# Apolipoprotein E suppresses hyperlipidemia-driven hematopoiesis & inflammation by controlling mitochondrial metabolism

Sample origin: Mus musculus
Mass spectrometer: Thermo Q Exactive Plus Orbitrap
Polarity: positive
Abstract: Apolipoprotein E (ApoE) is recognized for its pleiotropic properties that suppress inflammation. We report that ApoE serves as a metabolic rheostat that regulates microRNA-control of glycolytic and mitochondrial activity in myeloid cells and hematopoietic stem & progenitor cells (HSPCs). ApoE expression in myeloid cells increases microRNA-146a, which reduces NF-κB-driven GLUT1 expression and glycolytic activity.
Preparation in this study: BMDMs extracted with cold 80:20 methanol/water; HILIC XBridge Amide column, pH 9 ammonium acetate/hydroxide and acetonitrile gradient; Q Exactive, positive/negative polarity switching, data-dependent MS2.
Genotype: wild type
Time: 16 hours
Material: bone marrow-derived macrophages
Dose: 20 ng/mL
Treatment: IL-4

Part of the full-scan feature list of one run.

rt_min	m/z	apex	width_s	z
7.91	147.1127	1.1e5	20	-
7.91	80.0494	9.0e4	15	-
7.94	186.0871	1.2e6	7	-
7.94	198.0103	5.9e5	15	-
7.94	132.1099	4.6e5	18	-
7.94	159.0762	3.2e5	17	-
7.94	209.9869	3.0e5	16	-
7.94	132.0773	2.9e5	13	-
7.94	255.1185	2.6e5	10	-
7.94	138.0913	2.5e5	12	-
7.94	200.0074	2.3e5	13	-
7.94	114.0913	2.1e5	16	-
7.94	224.0429	2.0e5	7	-
7.94	230.9163	1.8e5	13	-
7.94	138.0547	1.6e5	22	-
7.94	131.3966	1.6e5	17	-
7.94	132.1150	1.5e5	8	-
7.94	189.1231	1.4e5	20	-
7.94	129.1021	1.4e5	49	-
7.94	215.9831	1.2e5	12	-
7.94	364.1416	1.2e5	15	-
7.94	169.0605	8.4e4	18	-
7.94	156.0653	7.5e4	13	-
7.96	114.0661	1.6e6	15	-
7.96	391.0717	6.5e5	15	-
7.96	375.0977	5.5e5	15	1
7.96	175.1075	5.3e5	12	-
7.96	150.9766	3.7e5	18	-
7.96	135.0026	3.6e5	12	-
7.96	106.0862	3.5e5	12	-
7.96	310.1304	3.4e5	15	-
7.96	337.1417	2.7e5	16	-
7.96	145.1082	2.4e5	8	-
7.96	224.0877	2.2e5	40	-
7.96	201.0731	2.2e5	8	-
7.96	224.0945	2.1e5	7	-
7.96	211.9839	1.9e5	18	-
7.96	278.1052	1.3e5	7	-
7.96	198.0524	1.3e5	15	-
7.96	232.9134	1.1e5	15	-
7.96	200.0429	1.1e5	13	-
7.96	207.0786	9.6e4	33	-
7.96	152.9829	8.1e4	17	-
7.99	186.0579	5.8e5	16	-
7.99	100.1119	1.8e5	41	-
7.99	304.0608	1.4e5	8	-
7.99	166.9506	1.4e5	15	-
7.99	359.1235	1.3e5	10	-
7.99	185.0588	9.5e4	13	-
8.02	76.0756	1.1e6	10	-
8.02	118.0807	1.1e6	23	-
8.02	247.1663	7.0e5	40	1
8.02	184.0452	5.4e5	17	-
8.02	118.1008	5.1e5	28	-
8.02	187.0574	4.9e5	8	-
8.02	146.0810	4.9e5	17	-
8.02	166.0512	4.5e5	41	-
8.02	281.0893	3.4e5	8	-
8.02	203.0314	2.8e5	7	-
8.02	334.2218	2.8e5	8	-
8.02	148.0424	2.4e5	8	-
8.02	185.0210	2.3e5	20	-
8.02	200.1754	2.3e5	8	-
8.02	221.0918	2.1e5	12	-
8.02	129.1385	2.1e5	15	-
8.02	208.0745	1.8e5	36	-
8.02	226.9714	1.8e5	8	-
8.02	214.9425	1.7e5	18	-
8.02	413.0535	1.5e5	10	-
8.02	246.2061	1.4e5	28	-
8.02	139.0177	1.4e5	38	-
8.02	226.0473	1.2e5	8	-
8.02	215.9316	1.2e5	10	-
8.02	150.1123	1.1e5	16	-
8.02	188.1280	1.0e5	62	-
8.02	254.9608	9.8e4	8	-
8.02	98.9748	9.5e4	12	-
8.02	184.0369	8.5e4	10	-
8.02	256.1751	8.0e4	20	-
8.05	140.0015	1.1e6	20	-
8.05	206.0772	1.0e6	20	-
8.05	199.0011	1.0e6	35	-
8.05	119.0833	9.9e5	26	-
8.05	225.0717	9.4e5	17	1
8.05	183.0613	9.0e5	18	-
8.05	194.1174	8.6e5	25	-
8.05	118.0370	7.4e5	8	-
8.05	199.0388	6.8e5	20	-
8.05	258.1697	6.4e5	8	-
8.05	101.0709	5.9e5	38	-
8.05	118.0798	5.1e5	20	-
8.05	98.9186	4.4e5	40	-
8.05	239.0693	4.0e5	8	-
8.05	202.1801	3.9e5	45	-
8.05	102.0549	3.7e5	43	-
8.05	151.0577	3.1e5	18	-
8.05	118.0996	3.1e5	15	-
8.05	213.9342	2.7e5	15	-
8.05	168.0628	2.5e5	15	-
8.05	402.2116	2.5e5	12	-
8.05	121.9743	2.3e5	35	-
8.05	82.9448	2.3e5	33	-
8.05	238.9870	2.2e5	15	-
8.05	124.0239	2.1e5	38	-
8.05	197.9604	2.0e5	17	-
8.05	232.0486	2.0e5	13	-
8.05	260.0438	1.9e5	17	-
8.05	289.0526	1.6e5	12	-
8.05	113.1072	1.6e5	20	-
8.05	61.0286	1.6e5	51	-
8.05	339.0170	1.4e5	7	-
8.05	218.0334	1.4e5	22	-
8.05	151.0554	1.3e5	23	-
8.05	137.9482	1.3e5	38	-
8.05	170.8541	1.2e5	38	-
8.05	323.0397	1.1e5	8	-
8.05	211.2730	9.8e4	10	-
8.05	175.0010	9.2e4	8	-
8.05	116.8909	7.8e4	10	-
8.08	96.9217	1.6e6	40	-
8.08	104.0527	6.1e5	20	-
8.08	80.9478	5.5e5	35	-
8.08	206.0273	2.4e5	12	-
8.08	118.0734	2.4e5	26	-
8.08	182.1021	1.6e5	15	-
8.08	119.0928	1.3e5	31	-
8.08	375.2480	1.2e5	18	-
8.08	223.0086	1.1e5	15	-
8.10	139.0501	1.2e6	10	-
8.10	118.0713	3.5e5	25	-
8.10	150.0532	3.0e5	17	-
8.10	162.1123	3.0e5	23	-
8.10	209.9960	2.7e5	13	-
8.10	275.1962	1.3e5	10	-
8.10	153.0573	1.2e5	18	-
8.10	145.1052	1.1e5	18	-
8.10	254.0692	8.7e4	7	-
8.13	144.0476	1.4e6	12	1
8.13	118.0781	4.1e5	20	-
8.13	118.0943	3.2e5	18	-
8.13	155.1178	2.6e5	13	-
8.13	444.1252	2.4e5	20	-
8.13	170.1286	2.1e5	25	-
8.13	267.1272	1.9e5	23	-
8.13	150.1273	1.3e5	15	-
8.13	346.3308	1.2e5	26	-
8.13	287.1598	1.0e5	10	-
8.13	66.2768	8.7e4	7	-
8.16	118.1343	7.0e5	17	-
8.16	150.0644	3.7e5	22	-
8.16	150.0633	2.7e5	18	-
8.16	219.1854	2.2e5	33	-
8.16	194.0219	2.2e5	13	-
8.16	152.0622	2.2e5	20	-
8.16	150.0662	1.4e5	10	-
8.16	181.0945	1.3e5	17	-
8.16	108.0681	1.2e5	51	-
8.16	299.2071	1.2e5	10	-
8.16	272.1965	1.1e5	8	-
8.16	118.0581	1.1e5	13	-
8.16	118.0507	1.1e5	23	-
8.16	166.1072	8.0e4	10	-
8.19	118.0895	1.8e6	20	-
8.19	273.1208	1.2e6	7	-
8.19	178.0861	1.1e6	17	1
8.19	118.0918	8.7e5	25	-
8.19	239.1499	6.3e5	8	-
8.19	124.0868	4.1e5	23	-
8.19	118.6851	4.1e5	10	-
8.19	117.4911	4.1e5	10	-
8.19	231.1448	3.6e5	13	-
8.19	279.1910	2.5e5	10	-
8.19	687.2124	2.3e5	12	-
8.19	261.1805	2.3e5	5	-
8.19	162.0758	2.1e5	21	-
8.19	263.2439	1.6e5	8	-
8.19	125.0709	1.4e5	46	-
8.19	141.0656	1.3e5	43	-
8.19	236.1624	1.2e5	8	-
8.19	123.9714	1.0e5	20	-
8.21	328.1385	9.3e5	23	1
8.21	440.1476	2.5e5	12	-
8.21	144.1382	1.7e5	17	-
8.21	216.0541	1.6e5	18	-
8.21	158.1537	1.5e5	30	-
8.21	222.1487	8.9e4	17	-
8.21	77.0709	7.8e4	23	-
8.24	118.0956	2.5e5	18	-
8.24	261.2170	1.4e5	8	-
8.24	83.0628	9.0e4	15	-
8.24	172.8514	8.7e4	26	-
8.27	118.0384	5.6e5	21	-
8.27	202.1547	3.1e5	8	-
8.27	91.0582	1.2e5	46	-
8.27	116.1070	8.5e4	28	-
8.30	104.9922	1.2e6	30	-
8.30	146.0187	4.1e5	30	-
8.30	176.1313	4.1e5	8	-
8.30	186.9952	2.3e5	28	-
8.30	151.0964	1.6e5	51	-
